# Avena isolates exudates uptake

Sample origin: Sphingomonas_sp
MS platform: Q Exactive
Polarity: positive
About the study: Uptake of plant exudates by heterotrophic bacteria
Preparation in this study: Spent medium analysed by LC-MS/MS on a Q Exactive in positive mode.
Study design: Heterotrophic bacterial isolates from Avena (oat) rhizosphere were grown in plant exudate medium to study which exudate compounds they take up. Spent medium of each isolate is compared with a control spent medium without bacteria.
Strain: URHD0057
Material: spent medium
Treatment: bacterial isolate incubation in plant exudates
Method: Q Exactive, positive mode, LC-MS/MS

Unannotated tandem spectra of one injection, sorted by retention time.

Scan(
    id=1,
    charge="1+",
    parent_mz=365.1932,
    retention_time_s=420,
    mz_array=np.array([60.0566, 86.0359, 129.1028, 155.0819, 262.1558, 263.1370, 263.1617, 280.1661, 281.1703, 306.1453]),
    intensity_array=np.array([9, 4, 17, 3, 100, 7, 4, 63, 4, 3])
)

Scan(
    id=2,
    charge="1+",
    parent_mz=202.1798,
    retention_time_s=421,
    mz_array=np.array([62.0611, 85.0658, 102.0921, 123.1173, 146.1179, 202.1808]),
    intensity_array=np.array([7, 1, 18, 1, 1, 100])
)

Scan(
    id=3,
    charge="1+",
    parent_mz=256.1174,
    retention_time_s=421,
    mz_array=np.array([60.0455, 90.0558, 137.0600, 177.0550, 238.1084, 256.1186]),
    intensity_array=np.array([100, 13, 4, 4, 3, 39])
)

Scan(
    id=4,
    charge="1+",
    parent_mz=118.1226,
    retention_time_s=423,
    mz_array=np.array([58.0661, 59.0502, 59.0740, 72.0818, 74.0974, 91.0551, 100.1128, 101.0604, 101.1162, 118.1232]),
    intensity_array=np.array([4, 4, 3, 13, 5, 2, 35, 10, 1, 100])
)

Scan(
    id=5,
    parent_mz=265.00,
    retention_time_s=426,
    mz_array=np.array([223.9773, 241.9880, 256.0037]),
    intensity_array=np.array([43, 100, 27])
)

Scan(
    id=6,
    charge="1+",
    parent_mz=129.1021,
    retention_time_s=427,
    mz_array=np.array([70.0661, 71.0614, 72.0817, 84.0816, 88.0766, 97.0767, 98.0718, 111.0923, 112.0765, 129.1028]),
    intensity_array=np.array([16, 2, 2, 8, 8, 3, 3, 10, 7, 100])
)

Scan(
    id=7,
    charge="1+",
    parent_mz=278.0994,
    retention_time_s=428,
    mz_array=np.array([57.0711, 149.0239, 167.0347, 273.7486, 278.1008]),
    intensity_array=np.array([1, 25, 2, 1, 100])
)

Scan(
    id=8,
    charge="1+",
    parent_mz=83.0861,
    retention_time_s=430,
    mz_array=np.array([53.0033, 55.0554, 56.0587, 83.0864]),
    intensity_array=np.array([6, 100, 2, 15])
)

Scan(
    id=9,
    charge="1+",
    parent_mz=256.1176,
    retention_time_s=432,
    mz_array=np.array([60.0455, 90.0558, 137.0603, 177.0555, 238.1082, 256.1186]),
    intensity_array=np.array([100, 14, 4, 4, 2, 38])
)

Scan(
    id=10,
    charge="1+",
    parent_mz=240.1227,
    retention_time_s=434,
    mz_array=np.array([60.0455, 89.0607, 90.0557, 121.0653, 149.0239, 161.0607, 175.9860, 213.9935, 222.1126, 240.1239]),
    intensity_array=np.array([100, 2, 3, 4, 3, 2, 11, 10, 2, 24])
)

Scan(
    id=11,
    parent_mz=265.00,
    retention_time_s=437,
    mz_array=np.array([50.9877, 89.8806, 114.1489, 219.1746, 221.9463, 223.9775, 241.9883, 255.9635, 256.0038]),
    intensity_array=np.array([2, 3, 3, 3, 3, 52, 100, 3, 34])
)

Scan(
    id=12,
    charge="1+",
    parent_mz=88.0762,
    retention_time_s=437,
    mz_array=np.array([68.0504, 70.0661, 72.0454, 72.0818, 88.0766]),
    intensity_array=np.array([1, 28, 3, 11, 100])
)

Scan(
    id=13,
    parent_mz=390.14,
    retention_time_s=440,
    mz_array=np.array([57.0710, 71.0865, 105.0344, 149.0239, 167.0344, 179.0710, 197.0815, 279.1603, 330.9252, 355.1016]),
    intensity_array=np.array([9, 20, 11, 100, 26, 19, 39, 3, 2, 2])
)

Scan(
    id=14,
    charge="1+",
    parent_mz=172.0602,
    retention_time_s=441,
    mz_array=np.array([72.0454, 82.0296, 82.0660, 89.0718, 100.0401, 126.0555, 128.0348, 144.0662, 154.0504, 172.0610]),
    intensity_array=np.array([11, 13, 11, 15, 15, 94, 52, 9, 36, 100])
)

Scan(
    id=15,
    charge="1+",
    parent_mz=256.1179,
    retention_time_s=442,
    mz_array=np.array([60.0455, 90.0558, 137.0603, 177.0555, 256.1188]),
    intensity_array=np.array([100, 11, 2, 5, 41])
)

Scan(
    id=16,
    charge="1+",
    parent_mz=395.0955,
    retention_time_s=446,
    mz_array=np.array([59.0616, 95.9807, 192.0566, 200.7941, 212.8836, 219.0636, 385.0394, 395.0964]),
    intensity_array=np.array([2, 1, 1, 1, 2, 10, 1, 100])
)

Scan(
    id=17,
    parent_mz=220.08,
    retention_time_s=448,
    mz_array=np.array([116.1528, 203.1437, 205.1598, 220.0783]),
    intensity_array=np.array([1, 2, 4, 100])
)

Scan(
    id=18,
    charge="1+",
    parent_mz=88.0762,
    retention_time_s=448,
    mz_array=np.array([70.0662, 72.0454, 72.0818, 88.0766]),
    intensity_array=np.array([27, 3, 14, 100])
)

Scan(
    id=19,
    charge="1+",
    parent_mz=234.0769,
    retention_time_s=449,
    mz_array=np.array([56.0702, 57.0709, 112.0742, 144.9936, 182.9935, 190.0455, 193.1320, 211.0351, 234.0775]),
    intensity_array=np.array([2, 4, 22, 79, 3, 4, 3, 4, 100])
)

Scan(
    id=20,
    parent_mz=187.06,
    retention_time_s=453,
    mz_array=np.array([83.0865, 88.0224, 104.9930, 142.0690, 169.0974, 171.0917, 187.0583]),
    intensity_array=np.array([6, 46, 4, 3, 3, 1, 100])
)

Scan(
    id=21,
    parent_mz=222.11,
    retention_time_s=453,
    mz_array=np.array([58.0662, 91.0550, 98.9762, 116.9866, 119.0498, 158.0129, 163.0392, 178.1233, 179.1267, 222.1135]),
    intensity_array=np.array([15, 2, 4, 2, 14, 2, 2, 33, 2, 100])
)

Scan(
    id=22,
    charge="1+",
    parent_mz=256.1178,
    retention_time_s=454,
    mz_array=np.array([60.0455, 87.0506, 90.0558, 137.0604, 141.9345, 157.0328, 177.0551, 232.0718, 238.1085, 256.1181]),
    intensity_array=np.array([100, 2, 17, 3, 3, 3, 5, 10, 3, 47])
)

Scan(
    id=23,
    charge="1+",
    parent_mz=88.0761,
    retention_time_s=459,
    mz_array=np.array([70.0661, 71.0694, 72.0454, 72.0818, 88.0766]),
    intensity_array=np.array([26, 1, 3, 10, 100])
)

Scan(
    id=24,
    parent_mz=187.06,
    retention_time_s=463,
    mz_array=np.array([83.0864, 88.0224, 130.9389, 187.0583]),
    intensity_array=np.array([1, 11, 1, 100])
)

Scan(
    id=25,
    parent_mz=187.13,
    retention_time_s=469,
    mz_array=np.array([83.0864, 88.0224, 104.9929, 105.0489, 130.9388, 142.0691, 187.1268]),
    intensity_array=np.array([14, 84, 7, 2, 2, 3, 100])
)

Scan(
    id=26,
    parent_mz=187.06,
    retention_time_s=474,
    mz_array=np.array([83.0865, 88.0224, 97.1021, 104.9932, 105.0488, 130.9395, 142.0689, 187.0584]),
    intensity_array=np.array([4, 29, 1, 2, 1, 1, 2, 100])
)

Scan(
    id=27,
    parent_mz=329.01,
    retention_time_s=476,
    mz_array=np.array([98.9850, 104.0721, 105.8542, 174.9924, 176.9901, 208.1833, 230.1274, 235.8663, 251.0028, 252.9985]),
    intensity_array=np.array([100, 3, 3, 43, 7, 3, 3, 3, 7, 12])
)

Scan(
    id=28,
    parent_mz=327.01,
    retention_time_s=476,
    mz_array=np.array([66.8894, 98.9851, 166.9353, 174.9928, 251.0008, 283.7486, 315.7764]),
    intensity_array=np.array([3, 100, 4, 50, 19, 3, 3])
)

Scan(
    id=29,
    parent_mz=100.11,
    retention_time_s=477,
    mz_array=np.array([55.0554, 56.9658, 58.0299, 59.0615, 60.0454, 71.9529, 83.0865, 100.1130]),
    intensity_array=np.array([31, 3, 2, 100, 5, 3, 73, 21])
)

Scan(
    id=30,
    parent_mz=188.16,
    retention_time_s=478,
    mz_array=np.array([51.9259, 60.0820, 67.9592, 83.0864, 84.0975, 88.0225, 89.0259, 90.0182, 105.0494, 144.1393]),
    intensity_array=np.array([3, 3, 3, 14, 3, 100, 5, 7, 4, 4])
)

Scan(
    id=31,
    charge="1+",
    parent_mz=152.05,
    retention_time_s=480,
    mz_array=np.array([58.0662, 59.0741, 66.9964, 135.0558, 152.0478]),
    intensity_array=np.array([12, 16, 1, 20, 100])
)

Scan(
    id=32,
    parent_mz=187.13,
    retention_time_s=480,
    mz_array=np.array([83.0864, 88.0225, 104.9932, 105.0489, 130.9391, 142.0695, 187.1270]),
    intensity_array=np.array([11, 84, 6, 2, 3, 3, 100])
)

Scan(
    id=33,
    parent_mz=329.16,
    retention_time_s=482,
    mz_array=np.array([89.0912, 98.9850, 174.9926, 176.9903, 208.9866, 251.0029, 252.9986, 329.1582]),
    intensity_array=np.array([1, 45, 15, 8, 2, 2, 3, 100])
)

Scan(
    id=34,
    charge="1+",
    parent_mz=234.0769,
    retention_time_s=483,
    mz_array=np.array([88.0228, 112.0742, 144.9936, 234.0777]),
    intensity_array=np.array([2, 19, 81, 100])
)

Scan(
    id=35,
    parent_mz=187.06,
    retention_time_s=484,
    mz_array=np.array([83.0866, 88.0225, 104.9932, 105.0490, 130.9390, 142.0693, 187.0585]),
    intensity_array=np.array([16, 100, 7, 3, 6, 6, 98])
)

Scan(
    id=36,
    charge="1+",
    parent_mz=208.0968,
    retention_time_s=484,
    mz_array=np.array([56.0506, 60.0454, 72.0453, 74.0610, 107.0499, 147.0448, 162.0923, 190.0868, 191.0715, 208.0974]),
    intensity_array=np.array([23, 20, 26, 26, 61, 33, 7, 36, 8, 100])
)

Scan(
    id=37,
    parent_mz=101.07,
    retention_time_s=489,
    mz_array=np.array([55.0554, 56.0587, 59.0615, 60.0454, 74.0610, 74.0975, 83.0865, 84.0897, 101.0717]),
    intensity_array=np.array([43, 4, 45, 2, 2, 5, 100, 15, 3])
)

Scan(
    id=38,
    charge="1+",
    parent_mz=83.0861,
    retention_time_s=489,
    mz_array=np.array([53.0033, 53.0397, 55.0554, 56.0586, 83.0865]),
    intensity_array=np.array([6, 3, 100, 2, 17])
)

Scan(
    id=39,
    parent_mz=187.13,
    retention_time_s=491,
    mz_array=np.array([83.0864, 88.0225, 89.0257, 104.9928, 105.0487, 130.9391, 142.0690, 187.1271]),
    intensity_array=np.array([13, 87, 2, 3, 3, 6, 3, 100])
)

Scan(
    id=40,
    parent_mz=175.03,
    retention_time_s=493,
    mz_array=np.array([58.0662, 69.0344, 88.0226, 98.9849, 128.1015, 129.0221, 129.1053, 140.0800, 157.0170, 175.0275]),
    intensity_array=np.array([2, 2, 3, 30, 4, 19, 82, 3, 67, 100])
)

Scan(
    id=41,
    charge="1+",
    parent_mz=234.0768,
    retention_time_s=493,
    mz_array=np.array([112.0740, 144.9935, 234.0778]),
    intensity_array=np.array([23, 90, 100])
)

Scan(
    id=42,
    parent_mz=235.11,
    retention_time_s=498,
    mz_array=np.array([62.9258, 112.0741, 133.8196, 144.9937, 145.9967, 167.0807, 179.1071, 235.1086]),
    intensity_array=np.array([1, 7, 1, 32, 2, 1, 4, 100])
)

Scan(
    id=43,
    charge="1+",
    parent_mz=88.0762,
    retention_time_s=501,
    mz_array=np.array([70.0662, 72.0453, 72.0818, 88.0766]),
    intensity_array=np.array([28, 4, 14, 100])
)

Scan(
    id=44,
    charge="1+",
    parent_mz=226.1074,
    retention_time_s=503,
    mz_array=np.array([60.0455, 90.0559, 107.0500, 112.0489, 138.0279, 147.0446, 167.0546, 190.0868, 208.0971, 226.1083]),
    intensity_array=np.array([100, 10, 5, 2, 3, 3, 12, 2, 3, 27])
)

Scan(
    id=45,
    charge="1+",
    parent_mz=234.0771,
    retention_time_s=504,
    mz_array=np.array([88.0226, 98.0777, 112.0741, 144.9935, 234.0772]),
    intensity_array=np.array([2, 2, 27, 90, 100])
)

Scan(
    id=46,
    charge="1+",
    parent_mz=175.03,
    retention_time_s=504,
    mz_array=np.array([98.9850, 124.0515, 128.1014, 129.0220, 129.1052, 156.0658, 156.0776, 157.0169, 158.0190, 175.0276]),
    intensity_array=np.array([16, 2, 2, 20, 33, 3, 2, 70, 2, 100])
)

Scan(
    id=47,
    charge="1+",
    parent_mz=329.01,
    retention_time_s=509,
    mz_array=np.array([98.9850, 104.9931, 105.0337, 165.0139, 174.9930, 176.9897, 247.0049, 250.9999, 252.9977, 257.9519]),
    intensity_array=np.array([100, 21, 3, 4, 36, 14, 19, 4, 12, 3])
)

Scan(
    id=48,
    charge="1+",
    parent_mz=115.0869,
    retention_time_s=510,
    mz_array=np.array([69.0712, 70.0661, 71.0502, 79.0552, 88.0223, 88.0765, 96.0818, 97.0769, 98.0609, 115.0874]),
    intensity_array=np.array([1, 7, 1, 1, 1, 7, 1, 10, 19, 100])
)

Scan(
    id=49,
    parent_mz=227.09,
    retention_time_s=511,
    mz_array=np.array([60.0455, 61.0489, 90.0558, 107.0501, 112.0492, 114.9621, 138.0279, 167.0547, 208.0987, 227.0872]),
    intensity_array=np.array([100, 3, 11, 2, 3, 9, 5, 26, 2, 34])
)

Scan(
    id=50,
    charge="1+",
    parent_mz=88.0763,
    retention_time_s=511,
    mz_array=np.array([68.0506, 70.0662, 72.0454, 72.0818, 88.0766]),
    intensity_array=np.array([1, 29, 3, 17, 100])
)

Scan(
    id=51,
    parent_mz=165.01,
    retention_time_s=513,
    mz_array=np.array([62.9828, 101.0094, 119.0196, 124.0252, 137.0302, 142.0355, 143.0369, 160.0462]),
    intensity_array=np.array([10, 5, 37, 9, 10, 100, 8, 17])
)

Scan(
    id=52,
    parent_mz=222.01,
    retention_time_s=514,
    mz_array=np.array([62.9827, 98.9762, 116.9866, 134.9970, 140.0023, 149.0587, 153.0079, 158.0130, 176.0240, 180.9790]),
    intensity_array=np.array([6, 45, 69, 57, 48, 5, 5, 100, 5, 13])
)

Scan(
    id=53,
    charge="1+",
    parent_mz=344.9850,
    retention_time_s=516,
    mz_array=np.array([56.9570, 104.9931, 262.9823, 264.1146, 277.8845, 344.9854]),
    intensity_array=np.array([2, 69, 100, 3, 3, 18])
)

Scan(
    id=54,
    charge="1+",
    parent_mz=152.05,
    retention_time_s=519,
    mz_array=np.array([58.0663, 59.0740, 95.9346, 134.0607, 135.0558, 152.0478]),
    intensity_array=np.array([16, 19, 2, 7, 2, 100])
)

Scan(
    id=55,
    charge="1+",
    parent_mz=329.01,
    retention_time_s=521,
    mz_array=np.array([98.9849, 104.9929, 114.0413, 165.0150, 174.9926, 176.9896, 247.0049, 252.9978, 258.0899]),
    intensity_array=np.array([100, 21, 3, 3, 35, 12, 17, 10, 3])
)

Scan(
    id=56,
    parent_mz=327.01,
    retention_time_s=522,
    mz_array=np.array([66.0693, 66.9456, 78.1074, 93.0530, 98.9849, 136.1036, 174.9930, 246.1854, 251.0015]),
    intensity_array=np.array([3, 3, 3, 3, 100, 3, 55, 3, 23])
)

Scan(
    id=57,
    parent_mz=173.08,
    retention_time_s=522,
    mz_array=np.array([70.0660, 89.0722, 90.0759, 111.0452, 128.0711, 128.1076, 129.0558, 155.0712, 156.0661, 173.0794]),
    intensity_array=np.array([4, 10, 3, 4, 4, 5, 3, 5, 7, 100])
)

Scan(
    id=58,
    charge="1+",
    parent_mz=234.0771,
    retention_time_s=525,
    mz_array=np.array([88.0221, 112.0739, 144.9935, 234.0775]),
    intensity_array=np.array([2, 26, 94, 100])
)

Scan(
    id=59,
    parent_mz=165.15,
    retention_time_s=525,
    mz_array=np.array([88.1067, 101.0092, 119.0195, 120.1024, 124.0249, 137.0300, 142.0354, 143.0365, 148.1274, 160.0459]),
    intensity_array=np.array([48, 7, 34, 7, 8, 10, 100, 15, 48, 18])
)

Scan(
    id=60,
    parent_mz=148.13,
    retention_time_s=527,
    mz_array=np.array([65.0395, 88.1068, 93.0343, 98.0370, 105.0345, 121.0290, 148.1275]),
    intensity_array=np.array([8, 100, 3, 2, 3, 70, 78])
)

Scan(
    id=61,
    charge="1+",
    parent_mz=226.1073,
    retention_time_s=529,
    mz_array=np.array([56.0506, 60.0455, 90.0560, 107.0501, 114.9621, 184.2372, 187.0677, 209.1264, 226.1087]),
    intensity_array=np.array([2, 100, 11, 4, 8, 2, 2, 2, 26])
)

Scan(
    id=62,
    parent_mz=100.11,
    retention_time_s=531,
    mz_array=np.array([55.0554, 56.9659, 58.0298, 59.0615, 71.9528, 83.0864, 100.1127]),
    intensity_array=np.array([46, 56, 6, 94, 28, 100, 31])
)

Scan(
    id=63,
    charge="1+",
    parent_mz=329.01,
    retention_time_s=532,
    mz_array=np.array([57.9984, 98.9848, 104.9929, 165.0140, 174.9927, 176.9899, 241.8778, 247.0054, 252.9981, 311.6600]),
    intensity_array=np.array([3, 100, 28, 4, 29, 19, 3, 23, 6, 3])
)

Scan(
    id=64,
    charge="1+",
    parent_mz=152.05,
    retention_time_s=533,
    mz_array=np.array([58.0662, 59.0740, 60.0334, 71.9426, 71.9464, 89.0604, 135.0552, 152.0477]),
    intensity_array=np.array([12, 17, 2, 2, 2, 2, 4, 100])
)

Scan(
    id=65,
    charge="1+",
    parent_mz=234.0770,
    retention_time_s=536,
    mz_array=np.array([112.0740, 144.9934, 179.1075, 193.1305, 234.0775]),
    intensity_array=np.array([20, 85, 2, 3, 100])
)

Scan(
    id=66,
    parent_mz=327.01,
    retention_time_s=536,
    mz_array=np.array([61.0007, 98.9851, 174.9923, 221.8483, 251.0014]),
    intensity_array=np.array([3, 100, 71, 3, 27])
)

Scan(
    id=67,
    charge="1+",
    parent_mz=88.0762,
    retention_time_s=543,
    mz_array=np.array([70.0661, 71.0694, 72.0454, 72.0818, 88.0766]),
    intensity_array=np.array([28, 1, 3, 19, 100])
)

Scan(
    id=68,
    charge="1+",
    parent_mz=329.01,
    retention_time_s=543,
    mz_array=np.array([98.9850, 104.9930, 174.9922, 176.8603, 176.9896, 194.0436, 247.0047, 251.0007, 252.9969, 267.1584]),
    intensity_array=np.array([100, 22, 33, 3, 18, 3, 15, 5, 12, 5])
)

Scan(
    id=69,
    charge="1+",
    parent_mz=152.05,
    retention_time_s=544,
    mz_array=np.array([58.0662, 59.0741, 89.0605, 134.0602, 152.0478]),
    intensity_array=np.array([11, 16, 3, 3, 100])
)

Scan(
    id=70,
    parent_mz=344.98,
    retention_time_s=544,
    mz_array=np.array([70.8794, 104.9930, 128.1514, 158.8123, 180.9795, 205.8446, 254.2176, 262.9822, 344.9841]),
    intensity_array=np.array([2, 63, 3, 3, 3, 2, 3, 100, 12])
)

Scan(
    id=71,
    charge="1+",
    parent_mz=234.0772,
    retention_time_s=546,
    mz_array=np.array([112.0740, 144.9935, 234.0777]),
    intensity_array=np.array([23, 93, 100])
)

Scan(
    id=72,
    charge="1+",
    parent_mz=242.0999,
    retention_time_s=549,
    mz_array=np.array([61.0905, 94.0591, 98.9761, 113.0094, 116.9869, 128.0688, 130.9393, 177.9812, 187.0020, 242.1006]),
    intensity_array=np.array([2, 2, 4, 2, 2, 41, 3, 11, 4, 100])
)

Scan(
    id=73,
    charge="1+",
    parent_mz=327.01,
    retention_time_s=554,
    mz_array=np.array([55.0653, 98.9850, 166.0735, 172.0921, 174.9929, 251.0004, 260.0155]),
    intensity_array=np.array([3, 100, 3, 3, 50, 17, 4])
)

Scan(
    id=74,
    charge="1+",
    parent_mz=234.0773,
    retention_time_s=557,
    mz_array=np.array([112.0740, 144.9935, 234.0776]),
    intensity_array=np.array([24, 91, 100])
)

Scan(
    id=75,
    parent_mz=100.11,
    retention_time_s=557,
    mz_array=np.array([55.0553, 56.9659, 59.0615, 71.0010, 71.9527, 72.0456, 83.0865, 94.1152, 100.1129]),
    intensity_array=np.array([44, 72, 91, 3, 27, 3, 100, 4, 23])
)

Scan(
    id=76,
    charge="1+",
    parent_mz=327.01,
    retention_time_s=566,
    mz_array=np.array([98.9850, 125.9853, 166.0731, 174.9927, 250.9995, 302.7676]),
    intensity_array=np.array([100, 3, 17, 49, 22, 3])
)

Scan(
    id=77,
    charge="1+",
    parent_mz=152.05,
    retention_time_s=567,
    mz_array=np.array([57.9274, 58.0661, 59.0740, 83.0185, 134.0603, 152.0479]),
    intensity_array=np.array([1, 11, 18, 1, 2, 100])
)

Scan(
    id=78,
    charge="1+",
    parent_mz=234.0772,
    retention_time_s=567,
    mz_array=np.array([112.0741, 144.9935, 234.0779]),
    intensity_array=np.array([21, 87, 100])
)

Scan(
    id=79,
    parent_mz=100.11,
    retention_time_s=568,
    mz_array=np.array([55.0553, 56.9659, 59.0615, 60.0453, 62.8847, 71.9529, 83.0865, 100.1128]),
    intensity_array=np.array([36, 54, 100, 3, 2, 26, 77, 24])
)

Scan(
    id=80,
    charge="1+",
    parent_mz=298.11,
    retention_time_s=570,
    mz_array=np.array([130.9390, 136.0623, 155.0544, 167.0546, 187.0015, 210.0601, 239.0878, 256.9651, 274.9762, 292.9862]),
    intensity_array=np.array([13, 100, 3, 10, 22, 4, 13, 3, 18, 12])
)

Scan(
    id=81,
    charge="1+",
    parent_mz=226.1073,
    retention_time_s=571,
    mz_array=np.array([60.0455, 60.9738, 90.0557, 92.9190, 100.1119, 107.0497, 114.9620, 226.1093]),
    intensity_array=np.array([100, 2, 7, 3, 4, 4, 19, 25])
)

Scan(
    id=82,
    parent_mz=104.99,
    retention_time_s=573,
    mz_array=np.array([70.0661, 88.0766]),
    intensity_array=np.array([71, 100])
)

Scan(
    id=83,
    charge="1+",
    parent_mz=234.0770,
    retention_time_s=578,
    mz_array=np.array([112.0740, 144.9934, 234.0776]),
    intensity_array=np.array([19, 81, 100])
)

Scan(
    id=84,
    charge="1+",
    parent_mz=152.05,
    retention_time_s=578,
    mz_array=np.array([58.0662, 59.0740, 97.1351, 108.1178, 130.9185, 134.0610, 141.9104, 152.0476]),
    intensity_array=np.array([14, 17, 1, 1, 1, 1, 1, 100])
)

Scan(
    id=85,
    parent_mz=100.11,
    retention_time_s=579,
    mz_array=np.array([55.0553, 56.9659, 59.0614, 60.0456, 71.9529, 72.0451, 72.0817, 83.0864, 84.0904, 100.1127]),
    intensity_array=np.array([33, 45, 96, 3, 24, 3, 3, 100, 3, 26])
)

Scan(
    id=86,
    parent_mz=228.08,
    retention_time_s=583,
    mz_array=np.array([51.9536, 60.0456, 66.0353, 108.1456, 112.0031, 114.9621, 128.0688, 210.0749]),
    intensity_array=np.array([4, 5, 4, 5, 5, 10, 100, 9])
)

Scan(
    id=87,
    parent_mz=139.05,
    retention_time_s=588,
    mz_array=np.array([56.9658, 71.9529, 74.0974, 93.0455, 98.9762, 116.9866, 121.0402, 134.9970, 139.0506]),
    intensity_array=np.array([8, 5, 4, 3, 86, 100, 31, 80, 22])
)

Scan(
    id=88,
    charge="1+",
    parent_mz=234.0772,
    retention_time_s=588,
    mz_array=np.array([112.0740, 144.9935, 234.0778]),
    intensity_array=np.array([22, 93, 100])
)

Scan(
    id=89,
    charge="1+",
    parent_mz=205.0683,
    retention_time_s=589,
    mz_array=np.array([57.0710, 116.0534, 142.0356, 149.0240, 150.0275, 163.9693, 205.0690]),
    intensity_array=np.array([12, 12, 16, 100, 6, 5, 46])
)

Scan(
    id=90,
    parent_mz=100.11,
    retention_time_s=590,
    mz_array=np.array([55.0554, 56.9660, 59.0615, 60.0454, 69.0344, 71.9529, 82.0656, 83.0865, 100.1130]),
    intensity_array=np.array([32, 42, 100, 3, 3, 20, 2, 89, 26])
)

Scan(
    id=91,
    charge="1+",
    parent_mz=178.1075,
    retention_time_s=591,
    mz_array=np.array([88.0225, 88.0766, 114.0922, 132.1025, 149.0240, 160.0975, 178.1081]),
    intensity_array=np.array([13, 5, 9, 74, 5, 2, 100])
)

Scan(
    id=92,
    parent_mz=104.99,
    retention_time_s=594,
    mz_array=np.array([58.0662, 70.0661, 82.0085, 88.0765]),
    intensity_array=np.array([6, 88, 2, 100])
)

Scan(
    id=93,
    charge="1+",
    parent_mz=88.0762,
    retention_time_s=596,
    mz_array=np.array([70.0661, 71.0695, 72.0454, 72.0818, 88.0766]),
    intensity_array=np.array([32, 1, 3, 12, 100])
)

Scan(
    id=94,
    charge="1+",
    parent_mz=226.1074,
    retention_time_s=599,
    mz_array=np.array([60.0455, 90.0560, 107.0497, 107.8583, 114.9619, 147.0451, 226.1087]),
    intensity_array=np.array([100, 9, 4, 2, 6, 4, 29])
)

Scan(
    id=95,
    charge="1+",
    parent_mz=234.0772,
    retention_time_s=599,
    mz_array=np.array([112.0739, 144.9935, 234.0777]),
    intensity_array=np.array([22, 91, 100])
)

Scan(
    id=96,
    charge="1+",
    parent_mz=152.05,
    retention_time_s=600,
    mz_array=np.array([58.0662, 59.0741, 79.0222, 81.0183, 94.0235, 134.0606, 152.0477]),
    intensity_array=np.array([13, 19, 27, 2, 1, 7, 100])
)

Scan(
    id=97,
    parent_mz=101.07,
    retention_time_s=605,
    mz_array=np.array([55.0554, 56.0504, 56.9656, 58.0662, 59.0615, 60.0454, 74.0611, 74.0974, 83.0864, 101.0718]),
    intensity_array=np.array([12, 2, 3, 2, 100, 4, 4, 3, 22, 6])
)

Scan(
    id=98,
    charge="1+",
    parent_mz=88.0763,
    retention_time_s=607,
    mz_array=np.array([68.0505, 70.0662, 72.0454, 72.0818, 88.0766]),
    intensity_array=np.array([1, 31, 3, 12, 100])
)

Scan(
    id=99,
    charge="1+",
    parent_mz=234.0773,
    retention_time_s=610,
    mz_array=np.array([112.0741, 144.9936, 234.0778]),
    intensity_array=np.array([24, 83, 100])
)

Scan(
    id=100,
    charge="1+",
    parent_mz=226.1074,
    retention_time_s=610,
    mz_array=np.array([60.0455, 90.0558, 114.9622, 147.0438, 226.1086]),
    intensity_array=np.array([100, 9, 4, 4, 27])
)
